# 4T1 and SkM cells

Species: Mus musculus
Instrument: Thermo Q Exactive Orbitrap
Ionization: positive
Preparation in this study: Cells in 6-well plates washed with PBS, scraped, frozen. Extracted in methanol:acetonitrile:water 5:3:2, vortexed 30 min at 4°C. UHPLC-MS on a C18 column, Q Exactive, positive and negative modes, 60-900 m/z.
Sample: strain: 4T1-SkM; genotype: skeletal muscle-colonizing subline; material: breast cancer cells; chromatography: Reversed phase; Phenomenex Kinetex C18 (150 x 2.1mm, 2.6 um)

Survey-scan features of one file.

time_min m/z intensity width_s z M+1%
1.84 229.142 8.1e4 4 - -
1.84 216.196 7.9e4 2 - -
1.84 325.937 7.6e4 6 - -
1.84 288.253 7.6e4 2 - -
1.84 213.983 7.6e4 5 - -
1.84 258.170 7.0e4 8 - -
1.84 354.932 6.5e4 7 - -
1.84 237.020 6.3e4 4 - -
1.84 219.976 6.3e4 6 - -
1.84 214.253 6.0e4 5 - -
1.84 168.016 5.9e4 5 - -
1.84 352.232 5.6e4 2 - -
1.84 91.008 5.2e4 5 - -
1.84 147.031 5.2e4 4 - -
1.84 135.117 5.2e4 7 - -
1.84 118.032 5.1e4 6 - -
1.84 142.987 4.8e4 5 - -
1.84 224.011 4.3e4 7 - -
1.84 149.096 4.0e4 2 - -
1.84 130.035 4.0e4 2 - -
1.84 221.994 3.8e4 6 - -
1.84 202.010 3.7e4 5 - -
1.84 100.957 3.5e4 3 - -
1.84 178.949 3.4e4 3 - -
1.84 214.012 3.3e4 5 - -
1.85 112.520 3.9e5 4 - -
1.85 91.505 3.1e5 4 - -
1.85 261.217 1.5e5 1 - -
1.85 260.185 9.5e4 6 - -
1.85 294.191 8.5e4 3 - -
1.85 244.227 7.3e4 3 - -
1.85 89.068 5.2e4 8 - -
1.85 115.076 3.8e4 6 - -
1.85 185.983 3.7e4 5 - -
1.85 123.545 3.6e4 2 - -
1.85 141.959 3.5e4 4 - -
1.85 79.018 3.4e4 3 - -
1.85 290.232 2.7e4 6 - -
1.85 345.238 2.7e5 2 1 20
1.85 389.264 1.9e5 2 - -
1.85 390.295 1.1e5 1 - -
1.85 367.220 6.6e4 1 - -
1.85 172.956 5.8e4 6 - -
1.85 187.096 4.5e4 2 - -
1.85 166.098 3.3e4 6 - -
1.85 143.070 3.1e4 3 - -
1.85 269.211 2.5e4 3 - -
1.86 355.063 2.4e5 2 1 26
1.86 362.217 1.6e5 2 - -
1.86 434.322 1.1e5 1 - -
1.86 496.339 7.1e4 10 - -
1.86 300.180 7.0e4 2 - -
1.86 83.038 5.5e4 7 - -
1.86 334.186 5.2e4 2 - -
1.86 113.107 4.9e4 11 - -
1.86 83.078 4.5e4 11 - -
1.86 286.906 4.4e4 7 - -
1.86 142.991 4.1e4 3 - -
1.86 165.091 3.9e4 2 - -
1.86 182.962 3.9e4 3 - -
1.86 125.090 3.9e4 7 - -
1.86 125.060 3.8e4 3 - -
1.86 166.086 3.7e4 3 - -
1.86 157.122 3.5e4 4 - -
1.86 88.039 3.3e4 5 - -
1.86 83.042 3.3e4 2 - -
1.86 271.201 2.9e4 2 - -
1.86 151.035 2.8e4 3 - -
1.87 302.196 1.5e5 2 - -
1.87 436.193 8.7e4 1 - -
1.87 143.154 6.2e4 11 - -
1.87 183.102 5.6e4 5 - -
1.87 83.081 5.5e4 7 - -
1.87 125.096 5.0e4 6 - -
1.87 345.227 4.4e4 2 - -
1.87 288.216 4.2e4 8 - -
1.87 152.047 3.4e4 8 - -
1.87 106.046 3.3e4 6 - -
1.87 226.216 3.0e4 2 - -
1.87 179.107 3.0e4 6 - -
1.87 203.933 2.3e4 11 - -
1.87 134.071 1.4e5 1 - -
1.87 186.149 9.1e4 2 - -
1.87 284.910 9.1e4 6 - -
1.87 128.107 8.2e4 3 - -
1.87 157.086 8.0e4 3 - -
1.87 274.164 6.8e4 2 - -
1.87 209.153 6.1e4 4 - -
1.87 316.212 5.5e4 4 - -
1.87 80.948 3.4e4 8 - -
1.87 348.274 3.1e4 2 - -
1.87 233.111 2.9e4 5 - -
1.87 314.196 2.8e4 7 - -
1.87 253.143 2.6e4 5 - -
1.88 301.212 1.5e5 1 - -
1.88 286.201 8.3e4 5 - -
1.88 266.938 7.6e4 5 - -
1.88 146.980 6.0e4 14 - -
1.88 138.541 3.3e4 6 - -
1.88 132.065 3.0e4 4 - -
1.88 348.238 2.7e4 4 - -
1.88 274.201 1.4e5 3 - -
1.88 331.209 1.3e5 2 - -
1.88 309.227 1.2e5 2 - -
1.88 393.263 1.1e5 2 - -
1.88 111.092 1.1e5 9 - -
1.88 354.285 7.9e4 2 - -
1.88 195.138 4.8e4 8 - -
1.88 118.028 4.8e4 11 - -
1.88 145.170 4.6e4 9 - -
1.88 139.123 4.5e4 8 - -
1.88 223.169 4.3e4 3 - -
1.88 358.222 4.1e4 3 - -
1.88 143.081 3.7e4 4 - -
1.88 406.279 3.4e4 6 - -
1.88 304.175 2.6e4 2 - -
1.88 239.164 2.4e4 5 - -
1.89 359.254 3.4e5 2 - -
1.89 275.233 2.2e5 1 - -
1.89 404.311 1.5e5 1 - -
1.89 290.196 1.4e5 2 - -
1.89 252.157 1.3e5 1 - -
1.89 171.185 6.2e4 9 - -
1.89 274.273 6.0e4 7 - -
1.89 184.169 5.9e4 1 - -
1.89 381.235 5.7e4 1 - -
1.89 330.227 5.6e4 3 - -
1.89 167.154 5.6e4 10 - -
1.89 115.123 4.8e4 8 - -
1.89 162.574 4.2e4 5 - -
1.89 262.164 4.2e4 3 - -
1.89 100.039 3.7e4 4 - -
1.89 195.123 3.5e4 5 - -
1.89 197.117 3.3e4 7 - -
1.89 246.206 3.0e4 2 - -
1.89 111.080 2.8e4 5 - -
1.89 125.082 2.8e4 2 - -
1.89 239.127 2.3e4 2 - -
1.89 403.280 4.0e5 1 - -
1.89 391.247 2.8e5 2 - -
1.89 448.338 2.5e5 1 - -
1.89 409.258 1.4e5 2 - -
1.89 155.107 1.4e5 2 - -
1.89 444.295 9.7e4 2 1 27
1.89 110.023 7.3e4 4 - -
1.89 522.355 6.4e4 4 - -
1.89 390.285 6.2e4 3 - -
1.89 208.191 6.2e4 4 - -
1.89 257.136 5.9e4 2 - -
1.89 341.159 5.7e4 2 - -
1.89 150.113 5.7e4 14 - -
1.89 332.206 5.4e4 4 - -
1.89 211.132 5.2e4 7 - -
1.89 374.363 4.9e4 5 - -
1.89 346.331 4.5e4 6 - -
1.89 123.117 4.5e4 6 - -
1.89 302.232 4.1e4 6 - -
1.89 171.138 4.1e4 6 - -
1.89 343.266 4.0e4 10 - -
1.89 376.233 3.9e4 2 - -
1.89 136.112 3.9e4 7 - -
1.89 191.107 3.7e4 1 - -
1.89 185.153 2.9e4 6 - -
1.89 306.227 2.6e4 3 - -
1.89 165.113 2.3e4 3 - -
1.89 255.159 2.0e4 7 - -
1.90 102.066 2.3e5 13 - -
1.90 286.310 1.2e5 5 - -
1.90 242.175 1.0e5 2 - -
1.90 329.243 9.5e4 2 - -
1.90 186.222 8.5e4 2 - -
1.90 252.217 8.3e4 3 - -
1.90 207.159 8.0e4 2 - -
1.90 211.169 7.9e4 1 - -
1.90 100.112 7.8e4 14 - -
1.90 272.185 6.7e4 2 - -
1.90 327.216 5.8e4 3 - -
1.90 257.222 5.8e4 1 - -
1.90 274.237 4.6e4 2 - -
1.90 386.217 4.5e4 2 - -
1.90 106.086 4.2e4 9 - -
1.90 153.127 4.1e4 6 - -
1.90 227.127 4.0e4 6 - -
1.90 378.248 4.0e4 4 - -
1.90 388.269 4.0e4 4 - -
1.90 151.097 3.7e4 2 - -
1.90 237.148 2.4e4 6 - -
1.90 149.060 3.3e5 2 - -
1.90 233.078 3.0e5 1 - -
1.90 81.045 2.1e5 13 - -
1.90 102.128 1.6e5 13 - -
1.90 288.180 6.2e4 2 - -
1.90 373.269 5.9e4 2 - -
1.90 302.305 4.5e4 3 - -
1.91 140.011 1.7e5 8 - -
1.91 211.096 1.3e5 1 - -
1.91 98.079 8.7e4 10 - -
1.91 132.056 6.3e4 7 - -
1.91 130.123 6.3e4 2 - -
1.91 240.232 4.9e4 8 - -
